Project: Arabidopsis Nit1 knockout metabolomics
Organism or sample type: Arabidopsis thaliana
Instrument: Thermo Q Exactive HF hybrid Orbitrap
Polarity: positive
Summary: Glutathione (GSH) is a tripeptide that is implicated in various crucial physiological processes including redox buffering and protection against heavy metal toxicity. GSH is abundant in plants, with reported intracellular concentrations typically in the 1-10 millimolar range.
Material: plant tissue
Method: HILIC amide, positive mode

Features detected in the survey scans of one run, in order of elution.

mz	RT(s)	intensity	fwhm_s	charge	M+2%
156.0657	137	1.2e6	5	-	-
130.1592	137	5.6e6	8	1	-
116.1436	137	1.3e6	3	-	-
174.0764	137	1.1e6	5	-	-
100.0759	138	8.2e6	5	-	-
207.1786	138	1.3e6	2	-	-
145.0498	138	1.3e6	8	-	-
310.1654	139	5.1e6	3	1	-
266.1603	139	2.9e6	5	1	-
328.0668	139	2.9e6	8	1	-
130.0501	139	2.1e6	14	1	-
368.0839	139	1.6e6	6	1	-
186.0764	139	1.4e6	8	-	-
316.2123	140	1.6e6	3	1	-
281.1599	141	8.8e6	5	1	-
119.1069	141	7.4e6	5	1	-
381.1146	141	6.9e6	12	1	-
375.3302	141	6.0e6	4	1	3
346.0775	141	5.8e6	11	1	-
242.0874	141	4.9e6	32	1	-
188.1284	141	3.1e6	37	-	-
120.0446	141	2.5e6	5	-	-
388.2007	141	2.2e6	5	1	-
780.5543	141	2.2e6	24	1	-
322.1865	141	1.9e6	5	-	-
290.0697	141	1.6e6	10	-	-
170.0814	141	1.4e6	4	1	-
146.0603	141	1.3e6	7	-	-
139.9149	141	1.3e6	26	-	-
138.0552	141	1.3e6	5	-	-
221.1176	142	2.5e6	6	1	-
284.1496	143	1.3e6	3	-	-
149.1367	144	1.7e6	3	-	-
271.1656	144	7.5e6	14	-	-
116.0708	145	4.7e6	11	1	-
292.1031	145	3.2e6	4	1	-
254.1391	145	2.8e6	2	1	-
342.2128	145	2.7e6	5	1	-
175.1484	145	2.2e6	6	1	-
188.0920	145	1.3e6	15	-	-
179.1433	145	2.8e6	5	-	-
144.1385	146	1.7e6	5	-	-
239.0917	147	4.2e6	5	-	-
164.0742	147	3.3e6	3	-	-
118.0653	147	2.5e6	12	1	-
316.1396	147	1.6e6	11	-	-
203.1579	148	1.9e6	2	-	-
257.1023	148	1.8e6	8	-	-
155.0704	148	1.3e6	8	-	-
376.1970	148	1.3e6	14	-	-
100.0759	149	7.5e6	4	-	-
128.1435	149	2.3e6	3	-	-
284.1132	150	3.8e6	7	-	-
442.1713	150	3.4e6	7	-	-
101.0600	150	2.9e6	5	-	-
207.0767	150	2.7e6	5	1	-
205.1226	150	1.2e6	7	-	-
266.2442	150	9.8e6	3	1	-
161.1109	150	5.3e6	2	-	-
302.1238	151	6.5e6	9	1	-
146.1177	151	3.1e6	3	-	-
285.0972	151	1.5e6	7	1	-
234.1339	152	3.1e6	4	1	-
341.1712	152	2.1e6	5	1	-
302.1602	152	1.3e6	8	-	-
369.1912	152	1.2e6	7	1	-
81.0336	152	3.5e6	2	-	-
197.1175	153	4.8e6	12	-	-
180.0868	153	3.1e6	7	-	-
299.0528	153	1.9e6	5	1	-
425.1576	153	1.5e6	13	-	-
121.1013	153	1.3e6	9	-	-
223.1332	155	7.3e6	9	1	-
192.0657	155	5.8e6	7	1	-
165.1276	155	5.3e6	6	-	-
189.1276	155	4.4e6	7	1	-
116.0708	155	4.1e6	11	1	-
130.0500	155	4.0e6	17	-	-
183.1382	155	2.7e6	6	1	-
107.0857	155	2.6e6	9	-	-
149.0963	155	2.3e6	8	1	-
147.1169	155	2.1e6	7	1	-
778.5389	155	1.7e6	20	-	-
167.1068	155	1.7e6	9	1	-
123.0806	155	1.6e6	9	-	-
758.5695	155	1.6e6	23	-	-
190.1075	155	1.4e6	4	-	-
147.0476	155	7.2e6	2	-	-
178.0898	155	2.5e6	5	-	-
100.0758	157	7.1e6	3	-	-
247.1080	157	9.4e6	10	-	-
369.1185	157	7.6e6	7	1	-
371.2069	157	5.4e6	6	1	-
170.0813	157	4.7e6	4	1	-
359.1705	157	4.6e6	6	1	-
133.1013	157	3.9e6	6	1	-
364.0878	157	3.7e6	6	1	-
237.1124	157	3.2e6	5	-	-
137.0963	157	2.7e6	6	1	-
756.5544	157	2.7e6	17	1	-
298.0561	157	2.5e6	4	-	-
196.0642	157	2.1e6	34	-	-
147.0952	157	1.8e6	2	-	-
239.1282	157	1.6e6	6	-	-
385.1861	157	1.4e6	6	-	-
188.0919	157	1.3e6	7	-	-
288.1444	157	1.2e6	7	-	-
347.0614	157	1.2e6	6	-	-
192.1465	157	1.2e6	6	-	-
146.0813	157	1.2e6	8	-	-
135.0918	159	1.6e6	4	-	-
144.9823	159	6.1e6	24	-	-
262.0713	159	2.8e6	7	1	-
125.1075	160	2.9e6	3	-	-
91.0544	160	2.8e6	3	-	-
248.1115	160	1.5e6	8	-	-
188.1186	160	1.1e6	2	-	-
80.1342	161	3.4e6	3	-	-
91.0544	163	3.8e6	5	1	-
97.0286	163	1.4e6	11	-	-
226.0740	163	1.3e6	6	-	-
386.1212	163	6.0e6	10	-	-
406.1607	163	4.4e6	6	-	-
119.0493	163	3.7e6	7	-	-
388.1324	163	3.3e6	9	1	-
427.0827	163	1.5e6	6	1	-
114.0551	163	1.2e6	7	-	-
179.0704	163	1.2e6	7	-	-
432.1870	164	4.7e6	10	1	-
192.0420	164	1.9e6	9	1	-
242.1026	164	1.3e6	5	-	-
227.0802	164	7.7e6	9	-	-
147.0442	164	7.0e6	9	-	-
409.1110	164	6.3e6	10	1	-
225.0891	164	5.3e6	7	-	-
310.1500	164	4.4e6	7	1	-
538.2289	164	2.2e6	8	1	-
795.2325	164	2.2e6	9	1	-
790.2770	164	2.1e6	7	1	-
352.1506	164	2.0e6	6	1	-
265.1076	164	1.7e6	8	1	-
114.1279	164	1.5e6	3	-	-
366.2127	164	1.4e6	13	-	-
205.0864	164	1.3e6	7	-	-
135.1169	164	1.3e6	3	-	-
101.0368	164	1.2e6	7	-	-
92.0370	164	1.2e6	5	-	-
401.1603	164	1.2e6	7	-	-
568.2395	164	1.2e6	6	1	-
124.0871	164	1.1e6	9	-	-
118.1228	165	8.5e6	2	1	-
84.0445	165	1.3e6	34	-	-
102.1279	166	3.4e6	8	-	-
132.1384	166	8.4e6	3	1	-
204.1134	166	2.7e6	2	-	-
109.0762	166	1.4e6	3	-	-
191.1432	167	7.2e6	9	1	-
227.1643	167	3.1e6	9	1	-
277.1549	167	2.7e6	3	1	-
135.1169	167	6.9e6	2	-	-
161.1109	167	2.1e6	3	-	-
130.0501	167	4.9e6	12	-	-
173.1328	167	1.2e6	5	-	-
371.2069	168	3.0e6	9	1	-
109.1014	168	1.2e6	13	-	-
100.0759	168	7.3e6	5	-	-
149.0963	169	8.6e6	3	-	-
111.0918	169	3.0e6	3	-	-
99.0919	169	2.8e6	3	-	-
118.0653	169	2.4e6	15	-	-
195.0655	169	1.2e6	6	-	-
119.0857	169	3.6e6	3	-	-
142.0977	169	2.5e6	2	-	-
409.1838	170	2.5e6	7	1	-
121.1014	170	2.4e6	9	-	-
107.0857	170	2.1e6	9	-	-
282.1552	170	2.1e6	9	1	-
151.0756	170	2.1e6	8	-	-
136.1204	170	1.8e6	7	-	-
162.1360	170	1.5e6	7	-	-
181.0862	170	1.2e6	6	-	-
118.0653	170	2.5e6	2	-	-
207.1475	170	2.0e6	5	-	-
207.1498	170	2.0e6	7	-	-
485.1659	170	1.9e6	7	-	-
219.1131	170	1.8e6	3	-	-
426.1613	170	1.7e6	7	-	-
389.2065	170	1.5e6	7	-	-
130.1228	171	3.0e6	3	1	-
88.0758	171	2.8e6	3	-	-
460.2911	172	6.5e6	2	1	-
130.0501	172	5.8e6	6	-	-
113.0599	172	4.4e6	6	1	-
147.1170	172	2.2e6	10	1	-
176.0708	172	1.7e6	7	-	-
105.0701	172	1.5e6	9	-	-
425.1578	172	7.7e6	7	-	-
123.0806	172	6.1e6	7	1	-
179.1433	172	5.0e6	8	1	-
298.1865	172	4.9e6	8	-	-
432.2598	172	4.1e6	7	1	-
165.1276	172	3.7e6	10	-	-
192.0505	172	3.2e6	13	-	-
130.0864	172	2.5e6	1	-	-
281.1599	172	2.2e6	8	1	-
369.1914	172	1.9e6	9	-	-
151.1484	172	1.4e6	7	-	-
445.2552	172	1.3e6	6	1	-
200.0920	172	2.5e6	6	1	-
119.1069	172	2.0e6	8	-	-
86.0966	172	1.8e6	3	-	-
164.1154	172	1.5e6	7	-	-
85.0649	172	1.3e6	6	-	-
118.1228	174	3.0e6	3	1	-
328.0668	175	1.5e6	10	1	-
148.0980	175	1.2e6	2	-	-
88.0758	175	2.8e6	6	1	-
81.0336	176	3.6e6	6	-	-
135.1170	176	7.5e6	2	-	-
241.1437	176	5.1e6	7	1	-
381.1145	176	4.8e6	12	1	-
346.0774	176	4.4e6	9	1	-
175.1484	176	4.0e6	7	1	-
193.1590	176	3.2e6	7	1	-
198.1128	176	2.7e6	4	1	-
223.1332	176	2.2e6	8	1	-
149.1174	176	1.8e6	6	-	-
427.1734	176	1.6e6	7	1	-
165.0913	176	1.5e6	9	-	-
176.0379	176	1.5e6	13	-	-
137.0963	176	1.2e6	12	-	-
167.0705	176	1.2e6	7	-	-
95.0605	178	1.5e6	2	-	-
204.1135	178	3.1e6	3	1	-
158.0273	179	4.3e6	11	-	-
182.1502	179	1.5e6	2	-	-
446.2754	179	1.5e6	3	1	-
563.2970	179	1.5e6	3	1	-
145.0525	179	1.2e6	2	-	-
369.1186	179	7.4e6	6	1	-
284.1133	179	1.7e6	7	-	-
139.9149	179	1.5e6	10	-	-
373.1288	179	1.4e6	3	1	-
197.1175	179	1.2e6	6	-	-
113.0347	179	1.2e6	10	-	-
296.1708	179	1.1e6	14	-	-
143.0817	179	1.1e6	6	-	-
97.0762	180	3.1e6	3	-	-
100.1122	180	2.3e6	1	-	-
124.0871	180	2.0e6	15	-	-
180.1021	180	1.7e6	2	-	-
114.0551	180	1.6e6	3	-	-
114.0915	180	1.2e6	2	-	-
141.0409	180	2.3e6	3	-	-
193.0862	181	1.3e6	3	-	-
148.1141	181	1.5e6	2	-	-
416.4234	182	2.4e6	5	-	-
112.1574	182	1.2e6	3	-	-
104.1261	182	9.1e6	3	-	-
104.0882	182	8.9e6	3	-	-
279.2593	182	5.3e6	2	-	-
105.4169	182	4.5e6	3	-	-
102.8211	182	4.4e6	4	-	-
92.0370	182	1.6e6	5	-	-
416.4330	183	6.0e6	3	-	-
104.0994	183	5.0e6	3	-	-
104.1271	183	7.3e6	3	-	-
103.8162	183	3.2e6	4	-	-
104.3992	183	2.9e6	4	-	-
416.4427	183	2.3e6	5	-	-
104.0869	183	7.9e6	2	-	-
108.1321	183	4.3e6	4	-	-
105.4177	183	3.3e6	2	-	-
103.8144	183	1.4e6	6	-	-
133.0796	186	1.6e6	3	-	-
103.0580	186	8.6e6	3	-	-
286.2745	186	6.6e6	2	1	-
216.1234	186	4.3e6	5	1	-
104.0891	186	1.8e6	3	-	-
268.2640	186	1.4e6	2	-	-
130.0654	186	1.3e6	4	-	-
120.0844	186	1.1e6	2	-	-
346.0775	186	1.4e6	11	-	-
144.1134	188	1.4e6	4	-	-
113.1636	188	7.6e6	4	-	-
310.1501	188	3.1e6	7	1	-
242.0873	188	2.7e6	15	-	-
224.0769	188	2.3e6	12	-	-
302.1240	188	2.0e6	7	-	-
381.1146	188	1.8e6	11	1	-
180.0869	189	3.4e6	8	1	-
85.0762	189	2.3e6	2	-	-
85.0286	189	2.1e6	5	-	-
145.0497	189	1.7e6	8	-	-
132.1021	189	1.1e6	3	-	-
355.1029	189	8.6e6	7	1	3
193.0498	189	6.0e6	7	1	-
99.0919	189	3.5e6	2	1	-
427.1733	189	2.2e6	8	1	-
127.0391	190	1.5e6	8	-	-
175.0604	190	7.1e6	6	-	-
227.1644	190	6.1e6	14	1	-
389.2182	190	1.6e6	9	1	-
132.0657	190	1.2e6	9	-	-
174.1029	190	6.3e6	3	1	-
101.1156	190	1.4e6	1	-	-
158.0273	191	4.3e6	10	1	-
83.0856	191	1.4e6	3	-	-
72.0809	191	2.2e6	1	-	-
210.0974	191	1.7e6	6	-	-
88.0759	192	3.7e6	19	1	-
486.3068	192	2.0e6	3	1	-
486.2341	192	1.3e6	3	1	-
196.0972	192	1.2e6	3	-	-
100.0759	192	9.8e6	3	-	-
83.0605	192	2.1e6	4	-	-
354.0681	193	6.5e6	5	1	9
305.1501	193	3.9e6	13	1	-
119.0527	193	2.8e6	6	-	-
223.1332	193	2.7e6	6	1	-
88.0871	193	2.0e6	3	-	-
204.0870	193	1.3e6	5	-	-
91.0544	193	1.3e6	3	-	-
373.1287	193	1.2e6	11	-	-
115.0868	193	1.1e6	3	-	-
173.1327	193	1.1e6	14	-	-
296.1708	193	1.1e6	11	-	-
191.1433	193	5.5e6	16	-	-
95.0857	193	3.0e6	8	-	-
147.1170	193	2.4e6	10	-	-
176.0379	193	1.7e6	19	-	-
198.0877	193	1.6e6	11	-	-
99.0806	193	1.1e6	10	-	-
133.0319	194	2.5e6	2	-	-
130.0501	195	8.6e6	21	-	-
165.0775	195	1.7e6	10	-	-
84.0809	195	1.2e6	4	-	-
200.0920	195	4.5e6	8	1	-
118.0653	195	2.9e6	12	-	-
100.0759	195	9.5e6	5	-	-
69.0449	195	4.0e6	4	-	-
123.1170	195	3.9e6	8	1	-
89.0421	196	1.2e6	2	-	-
291.1742	196	1.1e6	4	-	-
106.0687	196	1.1e6	2	-	-
129.1024	197	5.6e6	9	-	-
353.1924	197	5.1e6	6	-	-
184.0972	197	4.1e6	5	1	-
418.2078	197	3.5e6	8	1	-
221.1161	197	2.9e6	6	-	-
174.1127	197	2.8e6	9	-	-
90.0550	197	2.0e6	7	-	-
348.1659	197	1.5e6	6	-	-
98.0241	197	1.2e6	3	-	-
246.1146	197	1.2e6	8	-	-
409.1840	197	1.6e6	6	-	-
192.0656	198	1.9e6	11	-	-
354.1959	198	1.1e6	4	-	-
85.0762	198	4.9e6	2	-	-
146.0636	199	6.0e6	20	-	-
118.0653	199	4.5e6	5	-	-
371.2070	199	2.2e6	17	-	-
86.0602	199	1.4e6	9	-	-
120.0446	201	4.4e6	6	-	-
139.0756	201	2.6e6	7	-	-
144.0446	201	1.6e6	6	-	-
102.0915	201	1.4e6	3	-	-
300.1084	201	1.4e6	8	-	-
378.1765	202	9.8e6	8	1	-
175.0393	202	5.1e6	7	1	-
386.1214	202	4.5e6	7	-	-
192.0769	202	3.5e6	2	-	-
147.0443	202	3.3e6	6	-	-
432.1871	202	3.2e6	6	1	-
409.1112	202	2.8e6	10	1	-
91.0544	202	2.5e6	10	-	-
150.0586	202	2.1e6	10	-	-
144.0446	202	1.8e6	3	-	-
119.0494	202	1.5e6	5	-	-
181.0861	202	1.4e6	7	-	-
94.0653	202	1.1e6	7	-	-
387.1293	203	9.3e6	9	1	3
135.1170	203	7.1e6	3	-	-
118.0653	203	4.4e6	5	1	-
282.1557	203	3.9e6	3	1	-
104.0708	203	2.2e6	3	-	-
127.0980	203	1.5e6	3	-	-
100.0760	204	6.5e6	2	-	-
364.0880	204	2.2e6	7	-	-
105.0701	206	2.2e6	8	-	-
165.1277	206	1.9e6	8	-	-
107.0857	206	1.4e6	8	-	-
149.1175	206	1.3e6	9	-	-
133.1014	206	1.2e6	23	-	-
372.1295	206	1.4e6	6	-	-
328.1971	207	6.8e6	9	-	-
104.1072	207	9.8e6	2	-	-
95.0857	207	9.7e6	3	-	-
135.1170	207	9.3e6	6	1	-
149.0964	207	7.7e6	9	1	-
